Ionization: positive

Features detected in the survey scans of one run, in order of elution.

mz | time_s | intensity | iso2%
130.015 | 105 | 4.2e3 | -
160.986 | 105 | 1.5e4 | -
118.122 | 105 | 1.0e4 | -
203.033 | 105 | 9.7e3 | -
257.975 | 105 | 7.4e3 | -
162.006 | 105 | 5.1e3 | -
79.018 | 105 | 8.1e3 | -
273.955 | 106 | 1.4e4 | -
218.974 | 106 | 4.8e3 | -
134.116 | 106 | 1.2e4 | -
334.025 | 106 | 7.3e3 | -
112.050 | 106 | 6.5e3 | -
293.070 | 106 | 5.5e3 | -
275.073 | 106 | 1.4e4 | -
231.907 | 107 | 5.0e3 | -
129.979 | 107 | 4.2e3 | -
328.140 | 107 | 4.1e3 | -
309.166 | 107 | 3.9e3 | -
274.965 | 108 | 3.9e3 | -
350.659 | 108 | 9.8e3 | -
328.146 | 108 | 3.9e3 | -
255.942 | 109 | 1.0e4 | -
257.979 | 109 | 6.7e3 | -
236.995 | 109 | 4.2e3 | -
167.011 | 109 | 1.1e4 | -
334.521 | 109 | 6.1e3 | -
297.106 | 109 | 5.2e3 | -
202.013 | 109 | 4.7e3 | -
412.253 | 109 | 4.1e3 | -
285.667 | 109 | 3.9e3 | -
302.176 | 110 | 7.2e3 | -
184.001 | 110 | 6.9e3 | -
146.059 | 110 | 2.3e4 | -
209.091 | 110 | 2.2e4 | -
136.073 | 110 | 1.1e4 | -
174.054 | 110 | 8.4e3 | -
272.933 | 110 | 5.5e3 | -
94.064 | 110 | 4.7e3 | -
594.297 | 110 | 4.5e3 | -
319.636 | 110 | 3.9e3 | -
321.108 | 111 | 9.0e3 | -
603.259 | 111 | 8.0e3 | -
195.964 | 111 | 3.9e3 | -
118.122 | 111 | 6.4e3 | -
351.163 | 111 | 4.5e3 | -
334.519 | 112 | 2.1e4 | -
668.030 | 112 | 1.7e4 | -
383.010 | 112 | 7.3e3 | -
374.008 | 112 | 5.7e3 | -
653.110 | 112 | 3.2e4 | -
136.062 | 112 | 2.2e4 | -
278.071 | 112 | 1.2e4 | -
338.048 | 112 | 1.1e4 | -
388.009 | 112 | 9.8e3 | -
355.540 | 112 | 7.7e3 | -
263.354 | 112 | 7.6e3 | -
652.060 | 112 | 7.1e3 | -
330.062 | 112 | 6.4e3 | -
347.048 | 112 | 5.6e3 | -
375.551 | 112 | 3.8e3 | -
413.204 | 113 | 4.5e3 | -
632.099 | 113 | 4.2e3 | -
558.055 | 113 | 4.0e3 | -
153.041 | 113 | 1.9e4 | -
556.003 | 113 | 1.4e4 | -
335.056 | 113 | 1.4e4 | -
518.053 | 113 | 1.1e4 | -
307.063 | 113 | 9.8e3 | -
363.034 | 113 | 9.7e3 | -
354.530 | 113 | 8.8e3 | -
324.058 | 113 | 7.6e3 | -
420.078 | 113 | 5.7e3 | -
405.010 | 113 | 4.7e3 | -
574.014 | 113 | 4.7e3 | -
396.006 | 113 | 4.5e3 | -
318.166 | 113 | 4.3e3 | -
373.006 | 113 | 4.2e3 | -
247.167 | 113 | 4.1e3 | -
124.086 | 113 | 3.7e3 | -
498.553 | 113 | 2.0e4 | -
310.176 | 113 | 1.2e4 | -
517.528 | 113 | 7.1e3 | -
462.004 | 113 | 6.0e3 | -
490.567 | 113 | 4.9e3 | -
298.044 | 113 | 4.6e3 | -
487.577 | 114 | 9.1e3 | -
707.049 | 114 | 8.1e3 | -
506.553 | 114 | 6.5e3 | -
738.372 | 114 | 5.3e3 | -
716.391 | 114 | 4.8e3 | -
487.041 | 114 | 8.4e3 | -
468.065 | 114 | 6.9e3 | -
254.161 | 114 | 6.7e3 | -
346.527 | 114 | 6.4e3 | -
506.548 | 114 | 5.9e3 | -
572.139 | 114 | 9.7e3 | -
245.058 | 114 | 8.9e3 | -
935.120 | 114 | 4.2e3 | -
351.999 | 114 | 3.8e3 | -
102.046 | 114 | 3.0e4 | -
91.054 | 114 | 2.5e4 | -
119.071 | 114 | 2.2e4 | -
131.049 | 114 | 1.6e4 | -
93.068 | 114 | 1.4e4 | -
267.029 | 114 | 1.4e4 | -
77.038 | 114 | 1.2e4 | -
204.033 | 114 | 1.1e4 | -
302.001 | 114 | 1.1e4 | -
234.059 | 114 | 1.0e4 | -
333.990 | 114 | 1.0e4 | -
247.128 | 114 | 8.7e3 | -
117.056 | 114 | 7.4e3 | -
453.063 | 114 | 6.8e3 | -
692.043 | 114 | 6.5e3 | -
391.092 | 114 | 6.2e3 | -
210.050 | 114 | 6.2e3 | -
655.101 | 114 | 5.3e3 | -
188.065 | 115 | 1.1e4 | -
339.068 | 115 | 4.4e3 | -
491.586 | 115 | 8.8e3 | -
550.118 | 115 | 8.4e3 | -
439.598 | 115 | 7.8e3 | -
510.561 | 115 | 5.8e3 | -
281.113 | 115 | 5.3e3 | -
458.571 | 115 | 4.2e3 | -
589.138 | 115 | 1.2e4 | -
674.382 | 115 | 5.1e3 | -
696.365 | 115 | 5.1e3 | -
294.537 | 115 | 5.1e3 | -
718.345 | 115 | 4.8e3 | -
281.110 | 115 | 4.5e3 | -
499.578 | 115 | 3.9e3 | -
306.052 | 116 | 1.2e4 | -
573.145 | 116 | 1.0e4 | -
462.102 | 116 | 8.5e3 | -
337.694 | 116 | 5.1e3 | -
425.547 | 116 | 4.7e3 | -
314.046 | 116 | 4.7e3 | -
499.046 | 116 | 4.6e3 | -
476.038 | 116 | 3.8e3 | -
367.150 | 116 | 2.2e4 | -
459.063 | 116 | 6.1e3 | -
479.288 | 116 | 5.2e3 | -
617.202 | 116 | 1.9e4 | -
244.165 | 116 | 1.7e4 | -
357.250 | 116 | 1.2e4 | -
440.090 | 116 | 8.3e3 | -
472.282 | 116 | 8.0e3 | -
179.131 | 116 | 6.1e3 | -
468.070 | 116 | 4.5e3 | -
490.283 | 116 | 3.9e3 | -
483.271 | 117 | 7.8e3 | -
467.057 | 117 | 4.7e3 | -
308.686 | 117 | 3.9e3 | -
392.714 | 117 | 6.1e3 | -
401.209 | 117 | 5.5e3 | -
285.169 | 117 | 4.0e3 | -
587.269 | 117 | 4.5e3 | -
381.722 | 117 | 3.9e3 | -
364.706 | 117 | 3.8e3 | -
412.698 | 118 | 1.2e4 | -
240.102 | 118 | 1.1e4 | -
431.673 | 118 | 4.4e3 | -
342.165 | 118 | 1.2e4 | -
264.098 | 118 | 9.3e3 | -
295.163 | 118 | 6.5e3 | -
526.182 | 118 | 5.3e3 | -
126.993 | 118 | 4.3e3 | -
574.128 | 118 | 2.2e4 | -
306.542 | 118 | 9.7e3 | -
552.733 | 118 | 7.0e3 | -
359.191 | 118 | 4.7e3 | -
176.066 | 118 | 4.6e3 | -
315.545 | 118 | 4.4e3 | -
305.085 | 119 | 1.0e4 | -
487.242 | 119 | 5.0e3 | -
255.605 | 119 | 4.3e3 | -
523.225 | 119 | 1.4e4 | -
534.215 | 119 | 1.2e4 | -
509.220 | 119 | 1.1e4 | -
430.202 | 119 | 5.4e3 | -
328.694 | 119 | 5.3e3 | -
452.096 | 119 | 3.9e3 | -
408.224 | 119 | 1.1e4 | -
545.207 | 119 | 3.7e3 | -
218.151 | 120 | 6.0e3 | -
368.142 | 120 | 4.2e3 | -
600.347 | 120 | 1.6e4 | -
377.522 | 120 | 5.3e3 | -
381.702 | 121 | 1.4e4 | -
546.802 | 121 | 8.0e3 | -
272.166 | 121 | 6.6e3 | -
88.952 | 121 | 2.3e4 | -
198.941 | 121 | 1.7e4 | -
88.022 | 121 | 1.1e4 | -
318.876 | 121 | 1.0e4 | -
231.908 | 121 | 8.9e3 | -
77.038 | 121 | 7.9e3 | -
332.505 | 121 | 1.2e4 | -
185.023 | 121 | 7.8e3 | -
176.554 | 121 | 5.1e3 | -
520.237 | 121 | 4.2e3 | -
498.253 | 121 | 4.0e3 | -
370.730 | 122 | 5.1e3 | -
427.225 | 122 | 1.3e4 | -
315.676 | 122 | 5.1e3 | -
236.995 | 123 | 4.2e3 | -
255.598 | 123 | 1.0e4 | -
247.128 | 123 | 8.1e3 | -
137.046 | 123 | 6.8e3 | -
438.741 | 123 | 4.4e3 | -
566.765 | 123 | 3.8e3 | -
311.124 | 124 | 4.8e3 | -
118.122 | 124 | 6.1e3 | -
495.259 | 124 | 5.3e3 | -
70.013 | 124 | 5.3e3 | -
358.695 | 124 | 4.3e3 | -
295.127 | 124 | 8.3e3 | -
236.999 | 124 | 4.4e3 | -
318.169 | 125 | 1.2e4 | -
360.201 | 125 | 1.0e4 | -
396.241 | 125 | 3.9e3 | -
202.013 | 125 | 5.0e3 | -
290.945 | 125 | 7.6e3 | -
525.243 | 125 | 4.0e3 | -
456.211 | 126 | 6.6e3 | -
231.904 | 126 | 4.6e3 | -
302.193 | 126 | 4.4e3 | -
172.071 | 126 | 4.0e3 | -
221.656 | 126 | 5.1e3 | -
387.671 | 126 | 3.8e3 | -
258.064 | 127 | 2.7e4 | -
150.049 | 127 | 1.0e4 | -
138.541 | 127 | 9.1e3 | -
202.108 | 127 | 9.0e3 | -
299.091 | 127 | 7.3e3 | -
317.102 | 127 | 5.0e3 | -
242.100 | 127 | 2.6e4 | -
276.075 | 127 | 8.0e3 | -
195.122 | 127 | 8.0e3 | -
129.536 | 127 | 8.0e3 | -
236.073 | 127 | 6.8e3 | -
424.720 | 127 | 4.2e3 | -
449.206 | 127 | 3.9e3 | -
400.217 | 128 | 4.5e3 | -
300.689 | 128 | 5.8e3 | -
202.014 | 128 | 5.2e3 | -
425.681 | 128 | 4.6e3 | -
424.196 | 129 | 2.4e4 | -
803.413 | 129 | 6.2e3 | -
409.172 | 129 | 6.0e3 | -
413.201 | 129 | 5.8e3 | -
234.078 | 129 | 4.4e3 | -
247.128 | 129 | 2.9e4 | -
402.211 | 129 | 5.7e3 | -
450.263 | 129 | 5.1e3 | -
345.248 | 129 | 4.7e3 | -
461.246 | 129 | 4.1e3 | -
201.123 | 129 | 6.4e3 | -
404.222 | 129 | 5.3e3 | -
229.118 | 129 | 4.4e3 | -
347.852 | 129 | 4.3e3 | -
595.301 | 130 | 4.6e3 | -
272.933 | 130 | 6.8e3 | -
431.532 | 130 | 6.8e3 | -
330.166 | 130 | 5.2e3 | -
635.801 | 130 | 4.8e3 | -
263.154 | 130 | 3.9e3 | -
390.211 | 130 | 4.3e3 | -
169.045 | 131 | 4.4e3 | -
218.151 | 131 | 6.8e3 | -
236.995 | 131 | 4.2e3 | -
349.145 | 131 | 4.0e3 | -
543.622 | 132 | 9.1e3 | -
408.883 | 132 | 8.0e3 | -
257.975 | 132 | 6.1e3 | -
312.190 | 132 | 5.9e3 | -
343.125 | 132 | 4.6e3 | -
207.109 | 132 | 1.1e4 | -
389.238 | 132 | 5.7e3 | -
378.215 | 132 | 4.2e3 | -
407.967 | 132 | 4.0e3 | -
201.044 | 132 | 1.4e4 | -
98.536 | 132 | 6.6e3 | -
236.073 | 132 | 6.3e3 | -
89.531 | 132 | 4.4e3 | -
107.541 | 132 | 3.8e3 | -
126.989 | 132 | 4.9e3 | -
334.163 | 133 | 8.9e3 | -
433.562 | 133 | 6.2e3 | -
432.699 | 133 | 5.2e3 | -
449.246 | 133 | 7.4e3 | -
535.272 | 133 | 3.9e3 | -
446.259 | 133 | 9.0e3 | -
593.327 | 133 | 7.7e3 | -
316.144 | 133 | 7.4e3 | -
482.759 | 133 | 7.3e3 | -
439.225 | 133 | 4.1e3 | -
217.101 | 134 | 6.6e3 | -
472.759 | 134 | 1.5e4 | -
517.259 | 134 | 8.4e3 | -
384.183 | 134 | 6.6e3 | -
729.411 | 134 | 4.1e3 | -
302.195 | 134 | 3.1e4 | -
485.358 | 134 | 1.5e4 | -
139.018 | 134 | 9.6e3 | -
243.184 | 134 | 5.9e3 | -
366.210 | 134 | 5.2e3 | -
402.192 | 135 | 5.0e3 | -
218.974 | 135 | 4.7e3 | -
142.976 | 135 | 2.6e4 | -
380.209 | 135 | 8.6e3 | -
427.183 | 135 | 3.9e3 | -
586.337 | 136 | 7.0e3 | -
266.648 | 136 | 6.6e3 | -
532.286 | 136 | 5.2e3 | -
390.211 | 136 | 4.0e3 | -
368.960 | 136 | 4.0e3 | -
229.155 | 136 | 1.5e4 | -
270.191 | 136 | 5.1e3 | -
368.711 | 136 | 4.4e3 | -
545.283 | 136 | 4.3e3 | -
476.756 | 136 | 1.1e4 | -
236.999 | 136 | 4.0e3 | -
318.177 | 137 | 9.8e3 | -
392.713 | 137 | 7.1e3 | -
553.953 | 137 | 6.6e3 | -
462.224 | 137 | 6.1e3 | -
604.286 | 137 | 4.1e3 | -
523.683 | 137 | 5.3e3 | -
523.883 | 137 | 4.2e3 | -
654.350 | 137 | 3.8e3 | -
500.923 | 137 | 1.2e4 | -
446.260 | 137 | 7.3e3 | -
257.979 | 137 | 5.5e3 | -
359.657 | 137 | 4.1e3 | -
340.683 | 138 | 1.2e4 | -
218.977 | 138 | 4.4e3 | -
424.251 | 138 | 4.0e3 | -
385.431 | 138 | 3.8e3 | -
239.149 | 138 | 2.4e4 | -
262.133 | 138 | 2.1e4 | -
136.062 | 138 | 1.1e4 | -
277.103 | 138 | 8.3e3 | -
231.907 | 138 | 5.1e3 | -
382.207 | 138 | 4.3e3 | -
515.939 | 138 | 6.0e3 | -
257.975 | 138 | 5.3e3 | -
544.055 | 138 | 4.9e3 | -
320.080 | 138 | 4.3e3 | -
477.257 | 138 | 6.4e3 | -
330.200 | 138 | 5.8e3 | -
571.311 | 138 | 4.2e3 | -
500.730 | 138 | 4.1e3 | -
543.804 | 138 | 3.8e3 | -
557.757 | 139 | 1.2e4 | -
568.743 | 139 | 1.2e4 | -
393.206 | 139 | 1.0e4 | -
375.188 | 139 | 6.7e3 | -
393.970 | 139 | 6.6e3 | -
394.225 | 139 | 6.0e3 | -
557.752 | 139 | 1.3e4 | -
524.957 | 139 | 5.6e3 | -
453.581 | 139 | 3.8e3 | -
275.111 | 139 | 9.8e3 | -
435.237 | 140 | 6.9e3 | -
434.569 | 140 | 6.8e3 | -
348.175 | 140 | 6.5e3 | -
589.300 | 140 | 5.1e3 | -
243.184 | 140 | 3.1e4 | -
229.155 | 140 | 1.2e4 | -
586.296 | 140 | 6.1e3 | -
586.545 | 140 | 6.0e3 | -
302.082 | 140 | 4.2e3 | -
159.092 | 140 | 3.0e4 | -
188.318 | 140 | 3.0e4 | -
117.058 | 140 | 2.6e4 | -
132.081 | 140 | 2.5e4 | -
115.055 | 140 | 2.2e4 | -
289.049 | 140 | 1.9e4 | -
227.078 | 140 | 1.6e4 | -
130.064 | 140 | 1.5e4 | -
142.065 | 140 | 1.5e4 | -
443.245 | 140 | 1.3e4 | -
306.039 | 140 | 9.1e3 | -
243.044 | 140 | 7.8e3 | -
160.075 | 140 | 6.9e3 | -
243.682 | 140 | 6.7e3 | -
284.071 | 140 | 6.7e3 | -
373.000 | 140 | 5.8e3 | -
329.195 | 140 | 5.2e3 | -
498.465 | 140 | 5.2e3 | -
447.134 | 140 | 5.1e3 | -
452.729 | 140 | 4.5e3 | -
622.327 | 141 | 2.9e4 | -
622.076 | 141 | 1.8e4 | -
442.994 | 141 | 1.5e4 | -
498.066 | 141 | 1.4e4 | -
497.864 | 141 | 1.2e4 | -
498.266 | 141 | 1.1e4 | -
